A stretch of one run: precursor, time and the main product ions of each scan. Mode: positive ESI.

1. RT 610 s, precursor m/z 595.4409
308.2006		2,
309.2057		3,
310.2143		4,
339.1842		7,
341.1972		7,
343.2181		2,
592.4325		3,
592.4750		4,
593.4470		17,
595.4398		100

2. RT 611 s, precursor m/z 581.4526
107.0583		4,
147.0943		4,
159.0952		3,
267.1978		9,
285.2099		4,
323.1885		4,
325.2038		26,
326.2073		7,
579.4371		100,
581.4520		68

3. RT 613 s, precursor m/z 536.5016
94.0365		3,
250.2384		8,
256.2498		4,
262.2393		100,
263.2425		22,
264.2467		2,
280.2508		19,
281.2540		4,
518.4894		4,
533.4531		3

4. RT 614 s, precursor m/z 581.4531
262.2408		4,
323.1878		8,
324.1910		3,
325.2040		19,
326.2060		4,
327.2200		10,
328.2245		3,
578.4320		4,
579.4374		47,
581.4532		100

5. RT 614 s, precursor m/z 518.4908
94.0374		3,
121.0763		2,
133.0769		3,
250.2387		7,
256.2510		4,
262.2388		100,
263.2426		21,
280.2509		20,
281.2544		3,
515.3628		2

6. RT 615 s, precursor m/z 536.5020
94.0361		2,
250.2383		10,
251.2405		2,
256.2483		4,
262.2392		100,
263.2426		21,
264.2480		2,
280.2515		18,
281.2534		3,
518.4907		3

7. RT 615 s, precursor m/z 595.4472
308.1997		6,
309.2082		86,
310.2122		22,
311.2180		5,
337.1675		7,
339.1849		5,
341.2012		8,
592.6789		6,
593.4449		8,
595.4444		100

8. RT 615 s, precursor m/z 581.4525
301.2046		5,
322.1761		6,
323.1874		23,
324.1895		6,
325.2034		24,
326.2061		6,
327.2202		10,
578.4257		47,
579.4352		81,
581.4520		100

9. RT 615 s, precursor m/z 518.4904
121.0745		6,
147.0957		4,
250.2359		4,
262.2394		100,
263.2431		18,
264.2446		4,
280.2485		19,
515.3505		10,
515.3978		5,
516.3503		4

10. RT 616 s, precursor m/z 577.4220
196.0741		1,
301.2047		2,
321.1724		13,
322.1760		3,
323.1878		6,
324.1911		1,
325.2038		2,
339.1835		3,
575.4538		2,
577.4215		100

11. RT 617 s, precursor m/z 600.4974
253.1806		12,
281.1773		20,
299.1886		19,
314.2353		10,
341.1989		22,
343.2151		12,
579.4373		18,
580.4395		15,
597.4493		100,
598.4523		64

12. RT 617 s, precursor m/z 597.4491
281.1776		9,
308.1990		9,
309.2056		20,
310.2154		16,
314.2367		9,
341.1979		25,
579.4369		25,
580.4453		9,
595.4435		54,
597.4487		100

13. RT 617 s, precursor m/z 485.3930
81.0387		6,
143.0593		5,
147.0944		8,
193.0673		7,
200.1482		5,
325.1976		5,
328.3465		12,
483.2584		8,
483.3717		5,
485.3925		100

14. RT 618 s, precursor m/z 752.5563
203.1617		12,
294.3034		12,
307.2873		12,
361.2643		100,
362.2677		27,
392.2852		26,
495.2897		23,
497.3049		52,
498.3131		10,
749.5496		10

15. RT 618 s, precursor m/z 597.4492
309.2057		18,
310.2153		16,
325.2060		14,
339.1809		17,
341.1992		22,
579.4363		25,
580.4437		8,
594.4551		8,
595.4456		97,
597.4517		100

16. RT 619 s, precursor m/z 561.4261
147.0945		4,
149.1105		3,
161.1107		4,
303.2166		3,
558.4767		4,
558.5259		4,
559.4219		6,
559.4711		6,
559.5182		12,
561.4277		100

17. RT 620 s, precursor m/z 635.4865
159.0950		2,
295.1754		3,
353.2216		7,
579.4393		3,
581.4475		2,
632.4725		2,
632.5269		2,
633.4690		3,
633.5069		2,
635.4863		100

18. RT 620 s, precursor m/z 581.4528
107.0584		1,
310.2640		1,
323.1880		6,
324.1880		1,
325.2036		8,
326.2054		2,
327.2204		4,
578.4263		4,
579.4365		28,
581.4522		100

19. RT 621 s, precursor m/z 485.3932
179.0836		6,
223.0786		7,
228.2117		5,
235.1904		13,
237.0975		5,
268.1123		5,
328.3456		6,
485.3933		100

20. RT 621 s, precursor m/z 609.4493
353.2003		20,
354.2035		5,
355.2089		1,
607.4360		1,
609.4490		100

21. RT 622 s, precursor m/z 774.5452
120.9402		34,
163.9877		58,
184.0538		21,
307.2886		17,
633.5229		38,
634.5255		18,
731.5005		100,
732.5035		56,
772.5740		56,
774.5489		75

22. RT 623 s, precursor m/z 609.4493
159.0945		1,
225.1481		1,
351.1848		2,
353.1997		26,
354.2030		6,
355.2129		2,
549.4261		2,
550.4270		1,
607.4321		10,
609.4485		100

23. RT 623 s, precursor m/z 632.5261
107.0604		9,
109.0749		9,
147.0951		8,
157.0800		8,
177.0717		8,
265.1652		9,
299.1852		7,
327.2195		27,
629.4756		100,
630.4767		45

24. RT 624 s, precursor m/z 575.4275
317.2001		5,
321.1720		11,
323.1899		8,
463.2970		24,
464.2991		6,
572.4753		7,
573.3978		6,
573.4485		20,
573.5148		6,
575.4266		100

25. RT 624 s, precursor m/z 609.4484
133.0776		3,
145.0782		2,
157.0802		2,
225.1482		2,
341.1987		2,
351.1854		3,
353.2003		32,
354.2035		6,
607.4331		10,
609.4490		100

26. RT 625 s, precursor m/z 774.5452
120.9410		33,
163.9869		70,
307.2868		27,
633.5231		37,
634.5244		26,
731.5018		100,
732.5051		54,
771.6346		24,
772.5779		67,
774.5463		97

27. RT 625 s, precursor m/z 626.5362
84.9983		12,
99.0166		17,
311.2119		10,
323.1865		8,
563.4416		10,
623.0309		15,
623.4660		23,
624.4767		13,
624.5198		21,
626.5355		100

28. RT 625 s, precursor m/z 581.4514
107.0584		3,
147.0938		3,
323.1880		11,
324.1944		4,
325.2038		16,
326.2076		8,
327.2152		4,
578.4255		8,
579.4374		100,
581.4507		77

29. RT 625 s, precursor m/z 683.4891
84.9992		9,
339.2141		9,
367.2160		15,
367.2801		10,
399.2459		19,
427.2413		34,
680.5265		12,
680.5750		17,
681.5090		35,
683.4930		100

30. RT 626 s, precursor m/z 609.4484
147.0938		3,
159.0949		3,
183.0989		3,
253.1839		3,
325.2013		3,
341.1988		5,
353.2000		33,
354.2031		9,
607.4354		10,
609.4476		100

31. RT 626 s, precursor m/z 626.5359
84.9993		13,
99.0162		9,
297.1943		7,
311.2097		11,
563.4410		11,
623.0325		14,
623.4669		33,
624.4684		18,
624.5195		18,
626.5348		100

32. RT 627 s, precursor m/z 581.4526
323.1882		10,
325.2032		34,
326.2087		9,
327.1869		6,
327.2201		7,
578.4247		23,
578.5074		12,
579.4373		91,
579.5097		7,
581.4531		100

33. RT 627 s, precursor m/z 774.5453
104.0793		20,
120.9413		15,
163.9875		53,
184.0542		24,
633.5171		28,
731.5018		58,
732.5028		27,
771.6395		27,
772.5741		100,
774.5463		60

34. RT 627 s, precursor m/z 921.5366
583.2126		7,
625.2216		41,
626.2239		16,
627.2199		15,
642.2272		19,
643.2321		100,
644.2331		42,
645.2330		36,
646.2339		10,
921.5316		32

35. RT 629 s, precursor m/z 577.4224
321.1710		1,
323.1893		1,
575.4078		1,
575.4645		1,
577.4212		100

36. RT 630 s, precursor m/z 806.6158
184.0532		2,
496.3242		1,
803.6181		1,
804.6043		1,
806.6155		100

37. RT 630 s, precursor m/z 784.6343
259.2291		18,
276.2555		100,
277.2587		23,
294.2671		13,
328.3114		19,
424.3730		18,
586.5541		31,
587.5574		15,
604.5657		16,
605.5702		10

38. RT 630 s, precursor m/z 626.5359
74.0654		13,
84.9988		13,
99.0163		12,
311.2121		10,
367.2157		14,
623.0289		11,
623.4647		79,
624.4686		43,
624.5142		14,
626.5350		100

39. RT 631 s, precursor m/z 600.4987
147.0944		22,
159.0955		21,
163.0541		100,
177.0717		63,
225.1485		23,
253.1805		40,
281.1779		51,
299.1877		35,
343.2154		20,
597.4542		30

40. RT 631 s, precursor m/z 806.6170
184.0549		3,
496.3169		1,
499.3393		3,
738.5704		5,
739.5773		2,
803.6190		3,
804.5766		1,
804.6393		1,
804.6942		1,
806.6157		100

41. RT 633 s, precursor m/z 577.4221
123.0574		1,
135.0938		1,
276.2199		1,
294.2357		1,
320.2476		1,
321.1747		2,
323.1892		2,
325.2046		5,
575.4475		2,
577.4214		100

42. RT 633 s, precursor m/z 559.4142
109.0748		3,
133.0774		4,
149.0731		3,
303.1812		42,
304.1849		8,
307.1932		6,
538.5219		3,
556.4423		3,
557.4548		8,
559.4195		100

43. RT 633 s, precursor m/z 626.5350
84.9986		13,
99.0164		16,
311.2103		7,
367.2161		11,
560.5005		26,
561.5035		9,
623.0294		15,
623.4639		55,
624.4663		35,
626.5358		100

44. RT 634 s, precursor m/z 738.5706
184.0533		5,
315.1821		15,
333.1959		5,
358.3002		20,
359.3049		6,
482.3243		32,
483.3296		12,
614.5476		35,
615.5489		14,
738.5714		100

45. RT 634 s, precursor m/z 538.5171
252.2542		11,
253.2581		2,
256.2502		2,
264.2550		100,
265.2580		20,
266.2601		2,
282.2664		15,
283.2693		3,
520.5030		3,
536.6093		2

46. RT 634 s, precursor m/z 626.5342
84.9985		14,
99.0170		12,
311.2099		7,
367.2144		11,
560.5005		77,
561.5043		20,
623.0297		11,
623.4653		100,
624.4686		60,
626.5348		95

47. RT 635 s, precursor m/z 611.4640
325.2080		2,
353.1974		2,
355.2149		24,
356.2200		4,
357.2323		6,
608.6694		8,
609.4541		13,
609.4819		14,
609.6730		4,
611.4647		100

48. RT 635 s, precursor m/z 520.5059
252.2536		9,
253.2618		2,
256.2563		1,
264.2551		100,
265.2578		18,
268.1938		3,
282.2670		13,
283.2706		4,
518.4551		2,
520.5051		2

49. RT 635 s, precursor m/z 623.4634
99.0174		12,
367.2147		7,
393.9623		5,
477.9870		7,
540.0038		28,
558.0121		9,
560.4994		14,
565.4578		6,
620.5294		13,
623.4643		100

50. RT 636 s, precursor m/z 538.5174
252.2547		13,
253.2575		2,
256.2499		2,
264.2549		100,
265.2589		24,
266.2617		2,
282.2674		17,
283.2694		3,
520.5039		1,
536.6083		3

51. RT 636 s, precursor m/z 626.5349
84.9995		12,
99.0168		14,
311.2094		8,
367.2155		9,
560.5007		21,
561.5007		9,
623.0308		18,
623.4634		62,
624.4680		43,
626.5364		100

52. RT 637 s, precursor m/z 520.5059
175.1293		5,
200.1259		4,
252.2555		10,
264.2551		100,
265.2598		27,
268.1966		8,
269.1942		6,
282.2670		9,
517.3705		8,
520.5029		5

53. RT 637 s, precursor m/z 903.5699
537.2472		17,
538.2541		30,
565.2426		27,
607.2568		14,
624.2581		14,
625.2654		98,
626.2695		37,
885.5582		23,
886.5597		19,
903.5678		100

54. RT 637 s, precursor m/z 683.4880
339.2198		11,
383.2486		25,
399.2437		93,
400.2477		28,
424.2808		12,
427.2395		8,
616.5297		11,
680.5270		38,
681.5287		21,
683.4883		100

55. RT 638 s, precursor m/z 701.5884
97.0735		74,
147.0941		57,
203.1615		37,
255.1968		81,
311.2629		85,
312.2650		28,
402.2961		27,
409.3778		100,
410.3804		30,
699.5213		32

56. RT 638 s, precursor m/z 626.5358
84.9982		12,
99.0165		15,
311.2102		12,
369.2297		18,
560.4978		7,
623.0343		10,
623.4637		15,
624.4678		11,
624.5248		10,
626.5361		100

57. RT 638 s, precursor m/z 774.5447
120.9402		17,
163.9872		52,
184.0527		17,
463.2149		26,
633.5201		41,
731.5016		94,
732.5036		47,
771.5649		26,
772.5742		81,
774.5466		100

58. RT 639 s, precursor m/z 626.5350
84.9991		12,
99.0169		14,
311.2115		10,
369.2318		50,
370.2375		8,
623.0312		17,
623.4636		16,
624.4659		7,
624.5211		10,
626.5367		100

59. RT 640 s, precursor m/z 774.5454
120.9414		30,
163.9866		72,
307.2870		22,
463.2144		18,
633.5255		37,
731.4980		86,
732.5060		51,
771.5745		27,
772.5743		100,
774.5453		100

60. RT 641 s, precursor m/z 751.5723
203.1609		2,
307.2882		2,
361.2648		12,
362.2682		3,
392.2845		4,
469.3098		3,
611.5393		1,
748.6233		2,
749.5679		2,
751.5728		100

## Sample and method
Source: Sarcophyton glaucum
Mass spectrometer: maXis
Run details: material: soft coral tissue, dried; genotype: clade D; method: C18 reverse phase, ESI positive, maXis; extract: dichloromethane-methanol (1:1); latitude and longitude as deposited: 7.08 N, 134.26 E
Project: Sarcophyton coral samples from Palau
